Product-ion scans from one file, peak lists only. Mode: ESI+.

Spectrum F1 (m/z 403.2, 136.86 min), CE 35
strong (>30%): 328.9 330.8 359.0 359.9 361.9 376.8 379.8 384.9
medium (5-30%): 317.8 332.0 335.9 341.9 343.0 347.1 349.7 358.2 360.8 362.8 374.7 379.0 388.3 400.6

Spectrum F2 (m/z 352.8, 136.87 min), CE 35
strong (>30%): 282.2 308.2 309.0 326.8 329.8 334.1 352.9
medium (5-30%): 262.0 280.1 281.0 283.2 292.0 307.0 310.0 311.1 312.0 324.9 328.2 328.9 335.0 337.1 342.9

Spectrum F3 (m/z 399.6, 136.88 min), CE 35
strong (>30%): 323.0 324.8 340.1 355.1 356.0 357.6 380.9 390.1
medium (5-30%): 255.1 308.8 325.9 327.0 328.0 338.9 342.7 372.2 373.1 375.2 375.9 382.0 384.0 399.8

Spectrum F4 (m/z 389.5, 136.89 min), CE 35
strong (>30%): 261.0 317.0 330.0 344.8 345.8 346.9 347.9 365.8 370.9 389.8
medium (5-30%): 271.0 313.0 314.9 316.1 317.9 329.1 348.9 360.8 362.0 366.7 372.2 384.9

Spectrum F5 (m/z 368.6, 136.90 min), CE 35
strong (>30%): 323.9 324.9 326.9 344.7 350.0 368.9
medium (5-30%): 148.8 177.0 277.8 294.0 295.8 308.6 310.0 310.9 311.9 326.1 339.8 342.9 343.9 345.7 350.9 363.9

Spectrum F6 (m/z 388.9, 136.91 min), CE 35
strong (>30%): 261.7 316.1 316.9 327.3 328.2 329.1 330.0 331.8 344.0 345.0 346.1 347.1 347.9 363.8 364.9 365.8 370.0 371.1 373.9 376.9 379.1 388.9

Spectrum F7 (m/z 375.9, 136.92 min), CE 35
strong (>30%): 316.0 331.0 331.9 333.1 352.8 357.3 358.1 375.8
medium (5-30%): 246.9 257.0 262.8 302.0 303.0 304.0 304.9 318.1 335.0 347.0 348.1 349.6 351.6 359.1

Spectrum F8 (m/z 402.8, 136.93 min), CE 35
strong (>30%): 314.0 328.9 330.0 343.1 357.8 358.8 359.9 361.1 373.8 378.9 379.8 384.2 385.0 391.0 393.3 402.7
medium (5-30%): 313.2 328.1 331.9 341.8 362.0 383.5

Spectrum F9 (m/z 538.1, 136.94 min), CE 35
strong (>30%): 298.8 299.9 519.9 521.0
medium (5-30%): 281.1 282.1 283.1 300.9 416.1
weak (<5%): 221.0 222.1 223.0 238.7 297.0 298.1 342.2 359.0 359.8 415.2 417.2 493.6 494.8

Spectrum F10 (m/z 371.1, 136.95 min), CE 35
strong (>30%): 326.9 347.8 353.1 355.1 370.7
medium (5-30%): 281.1 296.8 310.1 311.1 312.0 314.1 328.0 329.0 330.0 344.7 346.0 360.9 361.8 363.7 364.9 365.9 368.0

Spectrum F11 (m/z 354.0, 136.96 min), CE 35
strong (>30%): 309.9 328.9 330.7 335.3 336.0 353.6
medium (5-30%): 266.1 279.8 283.2 294.0 309.0 311.1 312.1 313.0 326.1 326.9 327.9 329.8 339.1 341.9 344.4 350.2

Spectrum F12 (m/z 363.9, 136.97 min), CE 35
strong (>30%): 319.0 319.9 340.0 363.7
medium (5-30%): 290.8 304.8 305.8 306.9 308.1 320.9 322.2 335.8 336.8 337.7 340.8 345.1 345.9 353.6 354.5 355.8 357.5 358.6

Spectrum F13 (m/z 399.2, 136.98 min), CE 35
strong (>30%): 380.8 398.8
medium (5-30%): 225.0 321.0 322.5 323.1 324.9 325.9 327.0 339.0 342.1 342.9 354.1 354.9 355.9 356.9 357.9 375.0 375.9 384.0 387.6 390.1

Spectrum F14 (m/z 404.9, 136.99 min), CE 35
strong (>30%): 332.2 344.2 345.0 361.0 361.9 376.8 378.7 381.8 386.1 386.9 404.7
medium (5-30%): 276.0 315.9 327.9 331.5 335.1 346.3 348.1 360.0 364.0 380.7 395.6

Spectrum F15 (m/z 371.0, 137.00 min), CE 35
strong (>30%): 326.7 347.9 353.0 370.8
medium (5-30%): 296.6 310.1 311.4 314.9 329.0 330.1 344.1 345.0 345.8 346.9 352.3 355.1 358.6 360.7 361.9 362.8 365.6 368.7

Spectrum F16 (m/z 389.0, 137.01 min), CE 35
strong (>30%): 344.9 347.9 365.9 370.3 371.1 388.7
medium (5-30%): 262.0 298.9 300.1 316.0 317.0 329.1 330.1 343.9 345.8 346.8 360.9 362.0 362.9 363.8 365.1 380.0

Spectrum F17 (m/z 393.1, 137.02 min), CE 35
strong (>30%): 148.9 149.9 279.9 302.9 320.8 336.2 337.1 348.1 348.9 349.8 351.0 351.9 364.9 366.7 369.8 375.0 383.2 393.0
medium (5-30%): 306.0 321.8 367.6 368.8

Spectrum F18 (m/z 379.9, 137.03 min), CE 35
strong (>30%): 291.8 307.7 323.2 334.9 335.9 379.8
medium (5-30%): 262.1 291.2 305.9 319.1 322.5 324.2 325.6 336.9 338.0 339.1 351.7 353.7 354.7 356.9 361.4 362.1

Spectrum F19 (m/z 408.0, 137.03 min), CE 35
strong (>30%): 317.8 318.9 335.1 335.9 364.0 379.8 390.0 407.9
medium (5-30%): 317.2 334.0 336.9 343.9 347.0 347.9 363.0 364.8 366.0 381.6 382.7 384.9 389.3 398.7

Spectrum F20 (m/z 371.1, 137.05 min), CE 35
strong (>30%): 327.0 347.9 353.1 355.1 370.8
medium (5-30%): 300.9 310.1 310.9 315.0 328.0 329.2 330.2 343.4 344.6 345.8 346.9 352.4 354.1 358.8 361.7 365.4 367.7

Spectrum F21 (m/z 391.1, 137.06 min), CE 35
strong (>30%): 330.2 347.1 347.9 349.9 367.8 372.8 390.8
medium (5-30%): 304.0 317.1 318.0 318.9 319.9 330.8 332.1 345.9 349.0 362.7 364.8 365.7 379.3 385.7 389.2

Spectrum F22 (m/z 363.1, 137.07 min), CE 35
strong (>30%): 319.0 319.9 362.8
medium (5-30%): 288.9 289.8 290.9 291.7 302.7 306.7 318.0 321.0 321.8 334.8 335.9 336.8 337.8 339.8 345.0 352.8 353.9 355.8 357.8

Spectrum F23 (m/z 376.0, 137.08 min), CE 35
strong (>30%): 302.5 316.2 331.0 331.9 332.9 334.9 347.9 349.8 352.8 357.8 375.6
medium (5-30%): 246.8 257.0 301.2 303.9 312.1 315.2 334.0 348.9 350.7 351.9 359.1

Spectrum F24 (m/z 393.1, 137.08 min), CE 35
strong (>30%): 148.9 149.9 278.9 280.1 303.0 319.0 337.0 348.9 349.9 351.9 367.8 369.7 375.1 383.8 392.9
medium (5-30%): 304.0 305.4 320.1 334.3 351.0 364.5 366.8

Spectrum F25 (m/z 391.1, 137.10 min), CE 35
strong (>30%): 346.7 347.9 350.0 373.0 390.8
medium (5-30%): 301.3 316.4 317.9 319.0 319.9 330.0 330.9 335.0 362.9 365.0 365.8 367.7 368.7 375.7 376.7 382.2 385.6

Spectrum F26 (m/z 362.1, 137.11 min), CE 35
strong (>30%): 316.8 318.0 318.8 344.0 362.0
medium (5-30%): 245.2 287.9 289.0 290.0 291.0 302.0 320.9 333.8 335.0 335.8 336.8 338.9 343.1 352.8 354.9 358.1 360.4

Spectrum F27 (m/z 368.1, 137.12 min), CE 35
strong (>30%): 323.8 326.8 341.8 343.9 344.7 349.9 362.8 367.9
medium (5-30%): 177.0 278.0 280.0 294.0 308.3 311.9 323.1 324.9 325.9 342.8 356.7 358.8 359.6 363.9

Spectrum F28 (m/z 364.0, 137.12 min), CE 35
strong (>30%): 318.8 319.8 363.9
medium (5-30%): 289.9 290.9 291.9 293.9 306.0 320.8 321.8 322.8 335.8 336.6 337.6 338.8 339.8 340.8 345.3 346.0 351.3 354.6 355.8

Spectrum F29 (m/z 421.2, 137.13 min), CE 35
strong (>30%): 330.8 331.8 377.0 379.9 395.8 402.9
medium (5-30%): 333.0 346.9 349.1 350.0 351.7 361.1 363.1 376.0 378.0 392.8 393.9 394.9 397.7 404.0 412.1 412.8

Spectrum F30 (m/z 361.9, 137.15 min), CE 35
strong (>30%): 316.8 317.8 318.8 361.8
medium (5-30%): 245.1 287.9 289.0 289.9 302.0 303.0 304.0 319.8 334.0 335.1 335.9 336.8 337.8 338.9 343.2 344.0 346.5 352.7
